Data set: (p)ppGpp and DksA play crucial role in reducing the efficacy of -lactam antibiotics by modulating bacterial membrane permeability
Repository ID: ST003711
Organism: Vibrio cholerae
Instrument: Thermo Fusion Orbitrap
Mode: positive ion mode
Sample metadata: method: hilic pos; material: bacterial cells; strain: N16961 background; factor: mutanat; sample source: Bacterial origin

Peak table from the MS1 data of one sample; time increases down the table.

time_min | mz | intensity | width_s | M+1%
2.19 | 886.536 | 1.6e4 | 58 | -
2.19 | 606.370 | 8.6e3 | 21 | -
2.19 | 880.545 | 8.5e3 | 41 | -
2.19 | 192.175 | 8.1e3 | 16 | -
2.19 | 727.526 | 8.1e3 | 44 | -
2.19 | 377.014 | 7.8e3 | 9 | -
2.19 | 243.149 | 7.5e3 | 14 | -
2.19 | 235.119 | 6.6e3 | 14 | -
2.19 | 741.567 | 6.2e3 | 24 | -
2.19 | 564.023 | 5.4e3 | 28 | -
2.22 | 561.527 | 3.2e4 | 94 | -
2.22 | 882.542 | 2.3e4 | 94 | -
2.22 | 174.185 | 2.1e4 | 9 | -
2.22 | 560.528 | 1.8e4 | 94 | -
2.22 | 483.020 | 1.3e4 | 12 | -
2.22 | 426.262 | 9.1e3 | 23 | -
2.22 | 193.108 | 7.9e3 | 14 | -
2.22 | 743.982 | 7.8e3 | 61 | -
2.22 | 143.082 | 6.1e3 | 14 | -
2.22 | 672.409 | 4.4e3 | 9 | -
2.22 | 629.988 | 4.4e3 | 21 | -
2.25 | 604.564 | 6.6e3 | 69 | -
2.25 | 309.552 | 4.3e3 | 16 | -
2.25 | 183.113 | 4.3e3 | 19 | -
2.25 | 364.971 | 4.2e3 | 26 | -
2.28 | 441.332 | 5.4e4 | 11 | 24
2.28 | 565.521 | 2.6e4 | 54 | -
2.28 | 477.309 | 2.1e4 | 9 | -
2.28 | 711.568 | 1.7e4 | 26 | -
2.28 | 524.560 | 1.4e4 | 43 | -
2.28 | 985.073 | 1.0e4 | 42 | -
2.28 | 290.233 | 7.8e3 | 12 | -
2.28 | 954.574 | 7.2e3 | 28 | -
2.28 | 992.543 | 7.1e3 | 42 | 69
2.31 | 473.265 | 5.4e4 | 9 | -
2.31 | 563.524 | 4.9e4 | 92 | -
2.31 | 722.533 | 3.0e4 | 94 | -
2.31 | 725.529 | 2.6e4 | 90 | -
2.31 | 738.527 | 2.4e4 | 7 | 46
2.31 | 764.543 | 1.8e4 | 14 | -
2.31 | 362.974 | 1.8e4 | 101 | -
2.31 | 720.536 | 1.6e4 | 41 | -
2.31 | 870.579 | 1.1e4 | 16 | -
2.31 | 528.555 | 8.7e3 | 41 | -
2.31 | 581.558 | 8.5e3 | 28 | -
2.31 | 980.580 | 6.8e3 | 24 | -
2.31 | 252.973 | 6.4e3 | 83 | -
2.31 | 719.538 | 6.1e3 | 64 | -
2.31 | 225.196 | 5.2e3 | 33 | -
2.31 | 415.977 | 5.2e3 | 59 | -
2.31 | 457.517 | 4.7e3 | 25 | -
2.31 | 481.023 | 4.7e3 | 33 | -
2.31 | 150.113 | 4.5e3 | 14 | -
2.31 | 759.222 | 4.4e3 | 23 | -
2.31 | 725.031 | 4.3e3 | 64 | -
2.34 | 218.175 | 1.2e4 | 19 | -
2.34 | 794.568 | 1.0e4 | 26 | -
2.34 | 818.074 | 5.8e3 | 78 | -
2.34 | 537.166 | 4.6e3 | 16 | -
2.37 | 498.058 | 2.4e4 | 23 | -
2.37 | 721.534 | 2.3e4 | 94 | -
2.37 | 550.562 | 1.4e4 | 58 | -
2.37 | 376.015 | 1.0e4 | 42 | -
2.37 | 868.082 | 9.7e3 | 59 | -
2.37 | 739.569 | 9.7e3 | 42 | -
2.37 | 685.568 | 9.1e3 | 16 | -
2.37 | 740.566 | 8.0e3 | 59 | -
2.37 | 686.565 | 7.1e3 | 80 | -
2.37 | 684.569 | 6.5e3 | 76 | -
2.37 | 986.071 | 6.0e3 | 59 | -
2.37 | 990.545 | 5.4e3 | 65 | -
2.37 | 472.056 | 5.4e3 | 12 | -
2.37 | 611.184 | 4.5e3 | 16 | -
2.40 | 873.575 | 3.0e4 | 71 | -
2.40 | 724.530 | 3.0e4 | 94 | -
2.40 | 982.077 | 2.7e4 | 76 | -
2.40 | 875.572 | 2.2e4 | 74 | 89
2.40 | 368.546 | 1.7e4 | 60 | -
2.40 | 726.528 | 1.6e4 | 54 | -
2.40 | 302.196 | 7.7e3 | 12 | -
2.40 | 577.564 | 6.5e3 | 19 | -
2.40 | 334.304 | 5.5e3 | 10 | -
2.40 | 292.220 | 4.4e3 | 33 | -
2.43 | 872.576 | 2.6e4 | 72 | -
2.43 | 654.073 | 1.8e4 | 50 | -
2.43 | 207.149 | 1.3e4 | 7 | -
2.43 | 556.553 | 1.0e4 | 71 | -
2.43 | 377.014 | 6.9e3 | 17 | -
2.43 | 712.832 | 6.9e3 | 31 | -
2.43 | 710.837 | 5.8e3 | 27 | -
2.43 | 419.052 | 4.7e3 | 48 | -
2.43 | 791.572 | 4.6e3 | 23 | -
2.46 | 616.527 | 1.1e4 | 44 | -
2.46 | 708.034 | 9.4e3 | 79 | -
2.46 | 716.136 | 8.4e3 | 79 | -
2.46 | 706.058 | 8.0e3 | 74 | -
2.46 | 710.010 | 7.7e3 | 76 | -
2.46 | 559.529 | 7.0e3 | 52 | -
2.46 | 668.052 | 6.6e3 | 64 | -
2.46 | 827.062 | 6.3e3 | 76 | -
2.46 | 347.516 | 6.3e3 | 78 | -
2.46 | 688.563 | 5.2e3 | 30 | -
2.46 | 711.986 | 4.3e3 | 12 | -
2.49 | 580.559 | 9.9e3 | 40 | -
2.49 | 718.558 | 4.9e3 | 26 | -
2.49 | 132.102 | 4.3e3 | 20 | -
2.52 | 981.079 | 3.4e4 | 81 | -
2.52 | 152.057 | 1.8e4 | 24 | -
2.52 | 273.207 | 1.7e4 | 7 | -
2.52 | 139.050 | 1.2e4 | 26 | -
2.52 | 738.569 | 6.3e3 | 50 | -
2.52 | 822.068 | 5.8e3 | 21 | -
2.52 | 339.547 | 5.3e3 | 19 | -
2.52 | 446.239 | 5.2e3 | 14 | -
2.52 | 401.518 | 4.8e3 | 19 | -
2.52 | 327.107 | 4.8e3 | 20 | -
2.52 | 109.076 | 4.6e3 | 17 | -
2.52 | 722.191 | 4.6e3 | 43 | -
2.55 | 304.300 | 7.1e4 | 7 | 24
2.55 | 718.022 | 3.5e4 | 56 | -
2.55 | 716.026 | 3.2e4 | 58 | -
2.55 | 473.265 | 2.6e4 | 10 | -
2.55 | 714.030 | 1.8e4 | 52 | -
2.55 | 183.035 | 1.2e4 | 78 | -
2.55 | 880.065 | 1.1e4 | 67 | -
2.55 | 738.987 | 1.0e4 | 63 | -
2.55 | 456.519 | 9.6e3 | 47 | -
2.55 | 482.022 | 7.8e3 | 28 | -
2.55 | 345.003 | 7.1e3 | 78 | -
2.55 | 455.520 | 6.7e3 | 58 | -
2.55 | 137.065 | 6.5e3 | 19 | -
2.55 | 879.545 | 5.7e3 | 29 | -
2.55 | 953.579 | 5.7e3 | 62 | -
2.55 | 466.983 | 5.5e3 | 26 | -
2.55 | 71.086 | 4.8e3 | 48 | -
2.55 | 391.284 | 4.4e3 | 22 | -
2.55 | 726.027 | 4.3e3 | 29 | -
2.57 | 113.035 | 5.1e4 | 19 | -
2.57 | 605.562 | 9.9e3 | 46 | -
2.57 | 163.123 | 9.2e3 | 5 | -
2.57 | 723.033 | 5.1e3 | 21 | -
2.57 | 84.081 | 5.1e3 | 12 | -
2.57 | 175.133 | 4.5e3 | 27 | -
2.60 | 720.054 | 5.2e4 | 81 | -
2.60 | 245.077 | 3.4e4 | 19 | -
2.60 | 558.051 | 3.3e4 | 72 | -
2.60 | 983.076 | 2.3e4 | 78 | -
2.60 | 608.558 | 7.6e3 | 43 | -
2.60 | 549.563 | 5.7e3 | 26 | -
2.60 | 979.581 | 5.3e3 | 43 | -
2.63 | 364.552 | 5.3e4 | 78 | -
2.63 | 741.565 | 7.6e3 | 22 | -
2.66 | 138.043 | 2.1e4 | 19 | -
2.66 | 715.562 | 1.7e4 | 74 | -
2.66 | 343.042 | 9.8e3 | 44 | -
2.66 | 141.067 | 7.3e3 | 50 | -
2.66 | 445.554 | 5.3e3 | 17 | -
2.66 | 451.045 | 4.5e3 | 12 | -
2.68 | 234.041 | 4.4e4 | 71 | -
2.68 | 337.052 | 3.6e4 | 67 | -
2.68 | 196.067 | 3.3e4 | 71 | -
2.68 | 341.045 | 3.3e4 | 64 | -
2.68 | 102.091 | 3.0e4 | 12 | -
2.68 | 443.058 | 1.8e4 | 43 | -
2.68 | 716.562 | 1.3e4 | 73 | -
2.68 | 198.064 | 1.3e4 | 50 | -
2.68 | 476.550 | 1.0e4 | 36 | -
2.68 | 338.549 | 6.5e3 | 19 | -
2.68 | 366.049 | 6.5e3 | 27 | -
2.68 | 365.050 | 4.8e3 | 22 | -
2.68 | 351.510 | 4.7e3 | 13 | -
2.71 | 445.055 | 5.5e4 | 52 | -
2.71 | 447.052 | 5.0e4 | 58 | -
2.71 | 194.070 | 3.6e4 | 71 | -
2.71 | 203.177 | 2.5e4 | 7 | -
2.71 | 158.154 | 1.6e4 | 12 | -
2.71 | 249.070 | 1.6e4 | 64 | -
2.71 | 247.073 | 1.1e4 | 60 | -
2.71 | 362.555 | 9.5e3 | 34 | -
2.71 | 290.038 | 4.9e3 | 39 | -
2.74 | 471.557 | 5.7e4 | 71 | -
2.74 | 725.050 | 1.4e4 | 79 | -
2.74 | 288.041 | 1.1e4 | 71 | -
2.74 | 976.087 | 8.2e3 | 52 | -
2.74 | 346.039 | 8.0e3 | 79 | -
2.74 | 291.999 | 5.3e3 | 36 | -
2.74 | 991.543 | 5.3e3 | 22 | -
2.77 | 870.080 | 6.2e4 | 76 | -
2.77 | 608.059 | 5.6e4 | 74 | -
2.77 | 874.573 | 3.0e4 | 71 | -
2.77 | 286.044 | 1.9e4 | 66 | -
2.77 | 469.560 | 1.5e4 | 71 | -
2.77 | 984.075 | 1.4e4 | 85 | -
2.77 | 927.077 | 9.7e3 | 81 | -
2.77 | 166.072 | 5.2e3 | 15 | -
2.77 | 529.553 | 4.6e3 | 17 | -
2.80 | 819.074 | 4.1e4 | 81 | -
2.80 | 821.070 | 3.9e4 | 74 | -
2.80 | 71.037 | 3.8e4 | 79 | -
2.80 | 304.300 | 3.5e4 | 7 | -
